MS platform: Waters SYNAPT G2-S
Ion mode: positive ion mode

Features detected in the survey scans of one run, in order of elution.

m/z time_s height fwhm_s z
182.0808 497 1.1e4 17 -
357.2487 502 4.8e4 26 1
322.1870 502 1.2e4 12 1
126.0221 506 8.5e4 17 1
414.0005 506 4.0e4 21 1
188.1393 506 1.8e4 26 -
108.0116 506 1.5e4 17 -
246.1812 506 1.2e4 47 -
375.2228 506 1.2e4 38 1
398.0201 506 1.1e4 26 -
276.1439 510 2.0e5 16 1
773.0747 510 1.9e5 16 1
258.1334 510 8.9e4 16 1
311.1598 510 8.8e4 17 -
230.1386 510 6.2e4 16 1
402.1252 510 4.8e4 16 1
789.0454 510 1.9e4 21 1
163.9776 510 1.9e4 21 -
302.2182 510 1.7e4 12 -
332.1100 510 1.7e4 30 -
310.1280 510 1.6e4 30 -
811.0294 510 1.6e4 25 -
130.0864 510 1.5e4 38 -
539.0191 510 1.4e4 21 -
796.9030 510 1.4e4 25 2
191.1391 510 1.4e4 35 1
205.0681 510 1.4e4 25 -
206.1025 510 1.2e4 21 -
148.0968 510 1.2e4 21 -
132.1021 510 1.1e4 16 -
211.0688 515 1.5e5 14 -
136.0619 515 1.2e5 14 -
110.0714 515 7.8e4 14 -
156.0767 515 3.4e4 17 -
111.0554 515 1.7e4 17 -
144.0654 515 1.5e4 30 -
398.0308 515 1.2e4 21 -
795.0556 515 9.9e3 25 -
248.1493 518 2.4e6 17 1
323.0382 518 1.0e6 12 -
189.0757 518 1.0e5 12 -
276.0896 518 5.1e4 12 -
348.1692 518 4.9e4 12 -
294.1001 518 3.1e4 12 -
407.2277 518 1.9e4 17 1
617.3593 518 1.5e4 22 -
145.0496 518 1.5e4 17 -
640.2700 518 1.1e4 22 -
284.0984 518 1.1e4 17 -
203.0524 523 9.0e4 17 -
379.1199 523 6.4e4 17 -
389.1310 523 3.8e4 12 -
395.0937 523 3.5e4 17 -
240.0534 523 3.3e4 17 -
263.0733 523 2.6e4 17 -
373.1571 523 2.5e4 12 -
334.0926 523 2.1e4 17 -
460.1673 523 1.8e4 17 -
162.1126 523 1.7e4 14 -
316.1361 523 1.5e4 26 1
624.2912 523 1.0e4 17 -
380.0945 527 3.7e5 17 1
364.1206 527 2.5e5 17 1
262.1282 527 1.1e5 12 1
277.0893 527 7.4e4 14 -
202.0686 527 5.7e4 17 -
216.1228 527 4.0e4 12 -
143.0312 527 2.9e4 17 -
307.0426 527 2.3e4 17 -
350.0660 527 1.9e4 17 -
162.0760 527 1.1e4 21 -
204.1343 532 6.9e4 21 1
288.2026 532 5.5e4 12 -
757.4068 532 5.1e4 30 -
157.0971 532 4.5e4 21 1
116.0706 532 1.2e4 21 -
252.0776 536 1.3e5 16 1
184.0903 536 9.7e4 21 -
413.1775 536 1.4e4 16 -
245.1069 536 1.1e4 25 -
165.0091 536 1.1e4 16 -
790.3685 536 1.0e4 17 -
186.1060 540 2.6e6 16 1
230.0959 540 1.2e6 16 1
457.1672 540 5.8e5 16 1
497.1375 540 5.3e5 16 -
268.0513 540 4.5e5 21 1
127.0325 540 4.1e5 16 -
481.1645 540 2.6e5 12 -
495.1228 540 2.2e5 16 1
479.1489 540 8.9e4 16 1
176.1280 540 6.1e4 16 -
164.9884 540 5.9e4 21 -
297.1440 540 5.0e4 16 -
310.1153 540 4.9e4 16 1
326.1102 540 4.5e4 16 -
398.0941 540 4.2e4 16 1
185.0971 540 4.0e4 17 -
180.9833 540 2.7e4 21 -
224.0616 540 2.0e4 21 -
